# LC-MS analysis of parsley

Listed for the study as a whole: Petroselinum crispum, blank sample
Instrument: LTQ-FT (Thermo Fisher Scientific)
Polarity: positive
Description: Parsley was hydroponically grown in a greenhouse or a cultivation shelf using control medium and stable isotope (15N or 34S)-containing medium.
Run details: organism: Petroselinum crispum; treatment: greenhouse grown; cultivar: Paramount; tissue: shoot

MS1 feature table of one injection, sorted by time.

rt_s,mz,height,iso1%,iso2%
2560,613.8737,3.6e4,-,-
2560,736.6421,3.3e4,-,-
2560,438.2388,2.5e4,-,-
2562,526.1837,5.0e4,-,-
2562,649.9847,4.5e4,-,-
2562,899.2463,3.3e4,42,-
2562,541.2627,3.3e4,-,-
2562,690.6058,3.1e4,-,-
2562,1381.1652,3.0e4,-,-
2562,552.4923,2.9e4,-,-
2562,443.1901,2.6e4,-,-
2564,430.3012,6.3e4,22,-
2564,848.3918,4.0e4,55,-
2564,536.3101,2.6e4,34,-
2565,443.1852,3.4e4,-,-
2565,541.3221,3.3e4,-,-
2567,425.0927,5.2e4,16,-
2567,385.1858,3.5e4,20,-
2567,526.1687,2.9e4,-,-
2567,526.1607,2.8e4,-,-
2569,443.1913,5.5e4,-,-
2569,612.2503,4.1e4,29,-
2569,934.3934,3.1e4,46,-
2569,859.2136,2.7e4,50,-
2569,649.9616,2.6e4,-,-
2571,413.1079,9.4e4,20,-
2571,471.2622,9.0e4,26,-
2571,653.2823,5.3e4,38,-
2571,390.1759,5.2e4,14,-
2571,481.2476,4.4e4,-,-
2571,547.2392,3.0e4,28,-
2571,595.2240,2.8e4,40,-
2572,534.3308,1.1e5,23,-
2572,561.3119,4.3e4,27,-
2572,339.1075,3.3e4,-,-
2572,451.0640,3.1e4,25,-
2572,842.2363,2.6e4,-,-
2572,581.5453,2.6e4,-,-
2574,599.2682,4.1e4,30,-
2574,564.1925,3.1e4,36,-
2574,633.2758,2.7e4,34,-
2574,511.2547,2.6e4,-,-
2576,586.2497,3.6e4,30,-
2578,480.4203,2.8e4,-,-
2580,892.3454,4.3e4,52,-
2580,896.3768,3.9e4,48,-
2582,456.1800,1.0e5,23,-
2582,449.2384,9.2e4,25,-
2582,460.2754,8.6e4,17,44
2582,629.3148,5.7e4,34,-
2582,551.1035,5.1e4,26,-
2582,591.3590,5.1e4,26,-
2582,287.1854,4.1e4,18,-
2582,649.9935,3.4e4,-,-
2582,946.4876,2.9e4,43,-
2582,613.8843,2.8e4,-,-
2582,736.6604,2.6e4,-,-
2584,526.1904,3.9e4,-,-
2584,295.1024,3.8e4,-,-
2584,513.2544,3.4e4,-,-
2584,942.4561,3.1e4,31,-
2584,566.2812,2.9e4,22,-
2588,501.1735,3.9e4,22,-
2588,562.2133,3.2e4,-,-
2592,704.2552,4.6e4,29,-
2592,445.2070,4.0e4,-,-
2592,283.1540,3.3e4,-,-
2594,581.1503,1.3e5,27,-
2594,784.4543,7.3e4,35,-
2594,606.2396,3.9e4,-,-
2594,526.2497,3.9e4,25,-
2596,639.1558,3.6e4,22,-
2597,526.1672,3.8e4,-,-
2597,649.9629,3.5e4,-,-
2597,530.1806,3.2e4,24,-
2597,341.1383,3.1e4,-,-
2597,613.8556,3.0e4,-,-
2597,690.5874,3.0e4,-,-
2597,738.3766,2.8e4,36,-
2597,736.6232,2.6e4,-,-
2599,369.1181,1.2e5,18,-
2599,404.1553,9.2e4,22,-
2599,827.2250,3.1e4,44,-
2599,480.4135,2.8e4,-,-
2601,429.1392,1.1e5,21,-
2601,610.2344,9.1e4,29,-
2601,411.1287,4.9e4,22,-
2601,629.1487,3.6e4,35,-
2601,393.1182,3.5e4,-,-
2601,1128.4152,2.6e4,56,28
2603,1058.4243,3.3e4,59,-
2603,412.2180,3.2e4,-,-
2605,395.1913,4.5e4,-,-
2605,613.8741,3.3e4,-,-
2606,643.3176,1.2e5,32,-
2606,861.4337,3.9e4,41,-
2606,486.2449,3.2e4,-,-
2608,309.1728,6.0e4,-,-
2608,979.2734,4.9e4,44,-
2608,660.3442,4.5e4,32,-
2608,406.2438,2.6e4,25,-
2610,548.3102,7.1e4,25,-
2610,475.2176,4.8e4,23,-
2610,581.5576,4.4e4,-,-
2610,464.1766,3.1e4,28,-
2610,551.1400,2.8e4,22,-
2611,695.2491,8.8e4,34,-
2611,649.9721,4.6e4,-,-
2611,613.8602,4.1e4,-,-
2611,480.4169,3.6e4,-,-
2611,525.2343,3.1e4,17,-
2613,616.2606,6.9e4,25,-
2613,638.2298,6.7e4,20,-
2613,581.5495,5.6e4,-,-
2613,526.1668,4.8e4,-,-
2613,546.3124,4.2e4,32,-
2613,653.2822,3.5e4,34,-
2613,736.6323,3.2e4,-,-
2613,321.0792,2.9e4,-,-
2613,552.4751,2.8e4,-,-
2613,439.1766,2.8e4,-,-
2613,433.1705,2.7e4,-,-
2614,540.2444,6.6e4,25,-
2614,547.3331,5.5e4,27,-
2614,585.2888,4.7e4,-,-
2614,641.1719,4.1e4,39,-
2614,441.2331,3.9e4,-,-
2614,509.1060,3.4e4,27,-
2614,416.2342,2.6e4,32,-
2616,841.3515,1.3e5,42,12
2616,444.2805,6.5e4,25,-
2616,526.1735,4.2e4,-,-
2616,450.1974,3.7e4,-,-
2616,858.3776,3.0e4,-,-
2616,374.1269,3.0e4,-,-
2618,307.1024,9.5e4,14,-
2618,438.1818,7.3e4,-,-
2618,416.2418,5.8e4,15,-
2618,526.1809,5.7e4,-,-
2618,581.5657,5.6e4,-,-
2618,649.9827,5.0e4,-,-
2618,480.4251,4.2e4,-,-
2618,690.6065,3.5e4,-,-
2620,578.3571,8.6e4,17,-
2620,478.2755,4.8e4,43,-
2620,613.8751,4.1e4,-,-
2620,736.6463,3.8e4,-,-
2620,552.4883,3.4e4,-,-
2620,595.1667,3.1e4,-,-
2620,513.2547,3.0e4,-,-
2620,441.9926,2.8e4,-,-
2620,1104.9384,2.7e4,-,-
2622,622.3650,1.2e5,24,-
2622,526.1901,5.5e4,-,-
2622,515.2887,5.4e4,32,-
2622,480.4351,4.1e4,-,-
2622,613.8866,4.0e4,-,-
2622,876.4445,2.7e4,53,-
2623,537.3274,3.6e4,30,-
2623,425.0926,3.4e4,21,-
2625,720.2506,4.8e4,-,-
2625,436.2180,2.8e4,-,-
2626,639.1563,1.1e5,30,-
2626,322.1650,4.5e4,-,-
2626,473.2019,4.1e4,28,-
2628,506.2995,3.9e4,-,-
2630,446.3048,4.1e4,22,84
2630,613.8642,3.3e4,-,-
2630,549.1453,3.2e4,-,-
2630,451.2514,3.0e4,-,-
2630,480.4195,2.9e4,-,-
2630,736.6363,2.8e4,-,-
2630,540.3018,2.6e4,-,-
2632,474.3275,7.7e4,19,-
2632,370.1862,6.6e4,22,-
2632,371.2060,3.0e4,-,-
2632,690.5949,2.7e4,-,-
2634,322.1650,6.4e4,26,-
2634,183.0863,3.1e4,-,-
2636,482.2599,4.3e4,21,-
2636,348.2017,3.0e4,-,-
2638,492.2078,8.9e4,23,-
2638,475.2176,5.7e4,-,-
2638,526.1897,3.6e4,-,-
2638,433.1131,2.7e4,30,-
2638,480.4348,2.6e4,-,-
2640,501.2334,4.4e4,22,22
2642,592.2241,5.6e4,19,-
2642,586.2496,5.6e4,19,-
2642,581.5946,3.4e4,-,-
2642,526.2042,3.4e4,-,-
2642,650.0162,3.1e4,-,-
2644,638.2295,1.0e5,25,7
2646,399.1650,3.7e4,-,-
2649,455.1315,4.7e4,22,-
2649,538.2286,4.6e4,32,-
2651,503.1915,1.1e5,28,-
2651,504.3018,4.8e4,20,-
2651,339.1075,3.2e4,-,-
2651,473.1590,3.1e4,28,-
